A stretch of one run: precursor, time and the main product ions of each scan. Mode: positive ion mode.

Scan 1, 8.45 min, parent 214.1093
large	95.0841; 95.0903; 97.0511; 97.0574; 97.0636; 106.0865; 107.0766; 129.0814; 131.0879; 140.0265

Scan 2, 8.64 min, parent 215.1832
large	112.0690; 116.0640; 117.0720; 118.0705; 131.0806

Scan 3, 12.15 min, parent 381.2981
large	102.1274; 109.1037; 149.1282; 157.0962; 165.1655; 175.1556; 189.0281; 214.0075; 296.3162

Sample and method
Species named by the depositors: Fungi
Mass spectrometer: micrOTOF
Preparation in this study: Crude extracts of fungal pure cultures analysed by UPLC-HR-ESI-MS/MS on a micrOTOF instrument.
Run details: method: UPLC-HR-ESI-MS/MS micrOTOF; material: crude extract of pure culture; setting: root endosphere of plants, Europe
Title: Metabolomics-based chemotaxonomy of root endophytic fungi - UPLC-HR-ESI-MS/MS dataset
Tags: Endophytes, Fungi
